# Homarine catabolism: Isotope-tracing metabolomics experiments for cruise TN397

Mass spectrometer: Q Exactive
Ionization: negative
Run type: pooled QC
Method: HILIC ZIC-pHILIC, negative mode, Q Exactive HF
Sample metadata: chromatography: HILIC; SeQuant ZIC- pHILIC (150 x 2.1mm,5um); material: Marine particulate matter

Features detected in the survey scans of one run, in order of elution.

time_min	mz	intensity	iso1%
10.18	71.0127	3.7e4	-
10.18	199.0379	3.5e4	-
10.20	80.0242	1.1e5	-
10.21	74.9390	4.7e5	-
10.23	167.0125	2.4e5	-
10.24	178.9489	3.8e4	-
10.26	92.0243	4.7e5	-
10.28	188.0931	3.5e4	-
10.31	131.8890	1.1e5	-
10.32	94.9239	3.2e5	-
10.35	110.8980	3.8e4	-
10.37	127.9424	7.1e4	-
10.38	92.9269	4.7e5	-
10.38	327.1201	9.3e4	-
10.41	385.4819	4.0e4	-
10.43	96.9210	6.7e4	-
10.43	155.0355	4.0e4	-
10.44	245.1143	5.2e4	-
10.47	697.3303	4.8e4	-
10.47	194.8035	3.9e4	-
10.49	438.4850	4.2e4	-
10.51	123.9483	2.5e5	-
10.51	125.9453	2.5e5	-
10.51	127.0503	7.3e4	-
10.52	466.9839	6.5e4	-
10.52	408.9883	6.2e4	-
10.52	839.3374	3.9e4	-
10.54	327.4860	7.5e4	-
10.54	596.4966	6.1e4	-
10.54	621.0003	4.6e4	-
10.55	110.9249	4.2e5	-
10.55	109.0396	3.1e5	-
10.55	167.0203	2.7e5	-
10.55	61.0167	1.8e5	-
10.55	270.1117	6.0e4	-
10.55	837.3405	5.3e4	-
10.55	191.0561	4.6e4	-
10.55	115.0138	3.7e4	-
10.57	411.9834	8.0e4	-
10.57	145.0166	4.0e4	-
10.58	677.0000	3.5e4	-
10.60	129.8919	1.3e5	-
10.60	544.4918	4.7e4	-
10.62	160.0607	1.3e5	-
10.62	164.0862	8.3e4	-
10.62	836.0089	5.9e4	-
10.62	625.9940	4.0e4	-
10.63	145.0689	1.8e5	-
10.63	119.0895	1.1e5	-
10.63	98.0236	8.8e4	-
10.63	99.0188	7.5e4	-
10.65	110.9249	4.1e5	-
10.65	330.4816	1.7e5	-
10.65	357.9818	9.3e4	-
10.65	491.4886	5.5e4	-
10.66	329.4830	1.9e5	-
10.66	355.9846	1.3e5	-
10.66	463.9881	9.1e4	-
10.66	252.9735	7.2e4	-
10.66	345.1306	6.7e4	-
10.66	569.9945	5.5e4	-
10.66	353.9876	5.5e4	-
10.66	624.9949	5.4e4	-
10.66	332.4786	5.3e4	-
10.66	543.4928	5.0e4	-
10.66	568.9958	4.6e4	-
10.68	144.8688	2.2e5	-
10.68	106.9217	2.1e5	-
10.68	305.9770	1.2e5	-
10.68	277.0930	1.1e5	-
10.68	437.4863	8.7e4	42
10.68	381.4878	6.2e4	-
10.68	838.6718	4.3e4	-
10.68	405.9925	4.2e4	-
10.68	730.0032	3.9e4	-
10.68	497.6594	3.9e4	-
10.68	836.6749	3.6e4	-
10.69	436.4880	7.9e4	-
10.69	203.0558	6.2e4	-
10.69	352.9891	4.5e4	-
10.71	246.9823	1.9e5	-
10.71	409.9864	1.5e5	-
10.71	838.0060	8.5e4	40
10.71	623.9965	8.2e4	-
10.71	489.4913	6.9e4	-
10.71	542.4943	6.7e4	-
10.71	571.9915	4.1e4	-
10.73	132.0558	4.4e5	-
10.73	303.9799	2.5e5	-
10.73	146.8659	2.3e5	-
10.73	460.9928	1.5e5	-
10.73	91.9656	1.3e5	-
10.73	199.9698	1.2e5	-
10.73	127.9424	1.1e5	-
10.73	358.9804	1.0e5	-
10.73	595.4981	6.3e4	-
10.73	513.9961	5.3e4	-
10.73	695.3340	4.0e4	-
10.73	567.9978	3.7e4	-
10.74	144.9691	4.2e5	-
10.74	301.9828	3.5e5	-
10.74	125.9453	2.7e5	-
10.74	464.9866	1.8e5	28
10.74	354.9861	1.8e5	-
10.74	328.4845	1.5e5	-
10.74	515.9931	1.1e5	55
10.74	382.4863	1.0e5	-
10.74	383.4848	9.7e4	-
10.74	461.9912	9.5e4	-
10.74	622.9977	7.5e4	-
10.74	490.4899	7.0e4	-
10.74	597.4951	6.8e4	-
10.74	305.0881	6.7e4	-
10.74	384.4833	6.6e4	-
10.74	488.4930	6.4e4	-
10.74	514.9939	5.7e4	-
10.74	302.9810	5.3e4	-
10.74	696.6637	5.0e4	-
10.74	693.3366	5.0e4	-
10.74	694.0021	4.7e4	-
10.74	487.4947	4.6e4	-
10.74	695.9989	4.3e4	-
10.74	146.9661	4.3e4	-
10.74	499.6563	4.2e4	-
10.74	458.9958	3.9e4	-
10.74	541.4960	3.8e4	-
10.74	785.0031	3.7e4	-
10.76	462.9899	2.7e5	-
10.76	174.0765	2.6e5	-
10.76	108.9187	2.0e5	-
10.76	356.9832	1.9e5	-
10.76	299.9857	1.8e5	-
10.76	250.9765	1.8e5	-
10.76	407.9894	1.1e5	-
10.76	331.4801	1.0e5	-
10.76	694.6676	7.3e4	-
10.76	435.4897	7.3e4	-
10.76	621.9991	7.1e4	-
10.76	598.4934	6.2e4	58
10.76	410.9849	6.0e4	-
10.76	434.4909	4.7e4	-
10.76	413.9804	4.0e4	-
10.76	275.4811	3.8e4	-
10.77	148.8629	8.0e4	-
10.77	110.9158	7.1e4	-
10.79	92.0243	2.9e5	-
10.83	96.9183	7.4e4	-
10.85	126.9025	1.9e5	-
10.85	98.9728	1.5e5	-
10.85	97.0183	6.5e4	-
10.87	94.9239	3.4e5	-
10.87	118.0499	2.0e5	-
10.87	93.0193	1.3e5	-
10.87	112.0141	1.1e5	-
10.87	250.0488	8.3e4	-
10.87	100.9699	6.1e4	-
10.87	108.9009	5.3e4	-
10.87	191.0192	3.8e4	-
10.88	217.0482	2.4e5	-
10.88	112.9982	2.4e5	-
10.88	184.0068	2.3e5	-
10.88	114.9193	1.1e5	-
10.88	189.0877	7.0e4	-
10.90	134.8826	2.2e5	-
10.90	219.0452	6.9e4	-
10.90	199.0044	6.7e4	-
10.90	112.9845	6.1e4	-
10.90	125.0058	3.8e4	-
10.90	150.0300	3.7e4	-
10.91	217.9298	2.4e5	-
10.91	219.9270	1.6e5	-
10.91	99.0187	1.3e5	-
10.91	108.9364	1.3e5	-
10.91	159.9046	1.3e5	-
10.91	93.0195	1.0e5	-
10.91	330.9193	9.7e4	-
10.91	232.9245	6.7e4	-
10.91	288.9091	6.5e4	-
10.91	162.0778	5.2e4	-
10.91	185.0826	5.0e4	-
10.91	151.0617	4.4e4	-
10.91	110.9334	4.3e4	-
10.93	134.8937	4.6e5	-
10.93	92.9588	2.9e5	13
10.93	136.8907	1.3e5	-
10.93	286.9121	1.2e5	-
10.93	79.9562	1.2e5	-
10.93	182.9295	9.5e4	-
10.93	135.8939	6.5e4	-
10.93	211.9309	6.2e4	-
10.93	132.8669	5.9e4	-
10.93	181.9655	5.6e4	-
10.93	107.0370	5.0e4	-
10.94	136.0507	2.8e5	-
10.94	209.9338	1.1e5	-
10.94	169.8334	6.5e4	-
10.96	200.0937	6.6e4	-
10.96	167.8360	6.6e4	-
10.96	74.9607	5.3e4	-
10.96	139.0504	5.3e4	-
